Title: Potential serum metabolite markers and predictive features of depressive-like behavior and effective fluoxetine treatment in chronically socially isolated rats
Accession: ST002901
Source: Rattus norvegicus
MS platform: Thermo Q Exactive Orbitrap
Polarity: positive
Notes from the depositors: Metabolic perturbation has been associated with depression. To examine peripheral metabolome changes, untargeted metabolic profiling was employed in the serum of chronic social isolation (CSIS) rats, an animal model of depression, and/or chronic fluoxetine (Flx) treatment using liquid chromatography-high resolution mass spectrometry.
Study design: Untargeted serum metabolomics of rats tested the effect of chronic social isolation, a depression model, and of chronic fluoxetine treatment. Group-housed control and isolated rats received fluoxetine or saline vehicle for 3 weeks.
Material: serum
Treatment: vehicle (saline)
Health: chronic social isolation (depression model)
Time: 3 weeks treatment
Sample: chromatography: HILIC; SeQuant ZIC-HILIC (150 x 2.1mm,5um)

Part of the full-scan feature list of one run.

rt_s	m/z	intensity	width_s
513	836.5383	2.5e5	13
513	139.9875	2.2e5	39
513	130.5330	1.9e5	26
513	181.0138	1.2e5	33
513	82.0416	8.1e4	36
513	157.0055	7.4e4	79
516	854.5507	1.2e6	16
516	828.5356	1.1e6	13
516	165.1262	9.4e5	10
516	132.1097	9.4e5	16
516	146.0596	7.9e5	10
516	790.5557	7.5e5	13
516	812.5420	7.5e5	16
516	882.5812	5.4e5	13
516	872.5610	5.0e5	16
516	154.9897	4.8e5	43
516	145.0490	2.3e5	26
516	880.5651	1.8e5	13
516	120.0554	1.5e5	88
516	898.5759	1.3e5	13
516	119.0893	9.6e4	30
516	390.3348	7.3e4	30
519	874.5766	1.5e6	16
519	192.0649	1.4e6	10
519	132.0935	9.7e5	10
519	846.5455	7.6e5	16
519	870.5464	7.1e5	13
519	91.9497	5.5e5	26
519	87.0932	3.5e5	20
519	180.1452	1.6e5	20
519	160.1086	1.2e5	30
519	109.5213	1.1e5	126
522	138.9948	4.4e5	39
522	74.0963	3.6e5	39
522	130.1587	2.4e5	23
522	122.0267	1.6e5	30
522	225.0865	1.5e5	46
522	179.0618	1.3e5	46
522	83.0802	1.1e5	20
522	195.1223	1.0e5	23
522	116.1066	9.4e4	23
526	688.4519	7.6e5	13
526	674.4365	3.1e5	13
526	342.3355	1.6e5	26
526	102.1275	1.5e5	20
526	69.0693	1.2e5	16
526	209.0538	1.1e5	33
529	82.0649	7.8e5	17
529	827.6969	7.6e5	10
529	80.0493	7.3e5	13
529	160.1328	4.5e5	17
529	273.0523	3.7e5	13
529	841.7117	2.2e5	13
529	648.4208	2.2e5	13
529	366.3354	1.4e5	30
529	79.0414	1.4e5	46
532	783.6341	1.1e6	13
532	759.6342	1.0e6	13
532	757.6183	8.6e5	10
532	148.0964	8.5e5	10
532	829.7122	3.8e5	17
532	650.4371	2.8e5	17
532	83.0720	9.0e4	86
536	128.0702	2.9e5	46
536	162.0757	2.0e5	63
539	226.0800	2.9e5	62
539	88.0754	1.7e5	36
539	158.1173	1.4e5	20
542	578.4164	7.3e5	13
546	536.3702	1.4e6	20
546	83.0575	9.2e5	23
546	223.1072	5.5e5	10
546	124.9990	2.6e5	23
549	542.3235	1.1e6	13
549	131.0908	9.4e5	13
549	130.5869	3.9e5	13
549	478.3283	3.9e5	23
549	242.0750	1.4e5	30
552	130.0831	6.0e5	13
552	71.0711	2.3e5	23
552	71.0723	1.5e5	16
552	83.0402	1.1e5	43
552	166.0609	1.1e5	20
552	145.0968	1.1e5	20
555	124.0831	1.4e6	16
555	102.0547	4.7e5	20
555	109.0631	4.3e5	10
555	124.3339	4.2e5	13
555	502.3292	1.9e5	20
559	262.1641	1.4e6	13
559	86.0962	7.4e5	49
559	79.0289	3.9e5	78
559	586.3483	3.5e5	16
559	83.0805	1.3e5	39
559	83.0683	1.2e5	56
562	204.1225	1.1e6	13
562	83.0579	8.4e5	13
562	584.3332	8.3e5	16
562	380.2547	7.3e5	32
562	195.1234	6.0e5	10
562	264.0778	5.1e5	10
562	494.3599	3.1e5	13
562	540.3647	2.2e5	13
562	83.0519	2.2e5	13
562	382.2706	1.9e5	26
562	802.6840	1.7e5	23
562	166.0414	1.5e5	42
562	124.0392	1.0e5	42
565	144.1015	1.4e6	10
565	468.3428	7.5e5	13
565	480.3431	6.1e5	13
565	245.1488	4.8e5	13
565	218.1380	2.5e5	29
565	534.3168	2.1e5	13
565	279.1330	2.0e5	19
565	538.3482	1.9e5	20
565	459.2873	1.9e5	13
565	176.1276	8.7e4	19
568	72.0806	1.3e6	20
568	266.0739	6.2e5	13
568	144.0652	3.9e5	13
568	132.0804	2.7e5	13
568	162.0823	2.3e5	20
568	69.0447	8.6e4	13
572	180.0861	1.3e6	13
572	378.1592	1.2e6	13
572	168.0651	1.2e6	13
572	162.1120	3.5e5	13
572	145.0491	3.4e5	16
572	85.0282	3.1e5	16
572	221.0914	2.8e5	10
572	127.0386	2.6e5	19
572	163.0597	1.1e5	16
572	162.0758	1.1e5	16
572	130.0649	9.6e4	39
575	120.1016	1.4e6	20
575	512.3333	1.0e6	19
575	129.1019	3.9e5	19
575	142.0859	3.7e5	13
575	88.0503	3.6e5	16
575	67.0416	3.4e5	13
575	148.0600	2.1e5	10
578	815.6969	1.4e6	29
578	84.0805	1.2e6	95
578	76.0755	9.9e5	10
578	80.0493	6.9e5	13
578	758.5663	6.7e5	16
578	810.5972	6.3e5	16
578	328.1378	5.5e5	16
578	782.5659	5.4e5	13
578	600.3278	5.2e5	10
578	552.3280	5.1e5	16
578	786.5974	4.6e5	13
578	244.1171	4.2e5	13
578	616.3220	4.0e5	16
578	213.9822	4.0e5	26
578	574.3124	3.0e5	13
578	558.3172	2.8e5	13
578	111.0551	2.7e5	29
578	808.5811	2.3e5	23
578	203.0519	2.2e5	29
578	310.1274	2.0e5	23
578	814.6849	1.8e5	26
578	478.3249	1.8e5	19
578	198.1119	1.7e5	10
578	602.3436	1.6e5	13
578	230.1379	1.6e5	29
578	806.5655	1.5e5	13
578	83.0688	1.5e5	71
578	79.0414	1.5e5	16
578	125.1063	1.4e5	13
578	200.1275	1.3e5	23
578	280.1378	1.3e5	23
578	383.1148	1.1e5	16
581	118.0797	9.7e5	10
581	249.0079	9.2e5	10
581	277.0884	7.4e5	13
581	105.0421	6.0e5	29
581	160.0964	4.0e5	10
581	590.3064	3.2e5	20
581	258.1325	1.9e5	23
581	114.0911	1.9e5	29
581	146.0808	1.6e5	36
581	134.0809	1.5e5	26
581	95.0580	9.2e4	23
581	83.0803	6.5e4	23
581	527.0464	6.0e4	13
585	119.0158	1.1e6	13
585	136.0424	9.7e5	13
585	158.1280	7.6e5	13
585	158.1049	4.6e5	13
585	112.1118	2.8e5	13
585	126.0660	2.8e5	16
585	143.0810	2.0e5	13
585	141.1018	1.3e5	59
585	209.0536	9.1e4	36
585	179.0622	9.0e4	32
585	83.0709	6.7e4	36
588	336.0520	7.2e5	10
588	721.0535	4.5e5	13
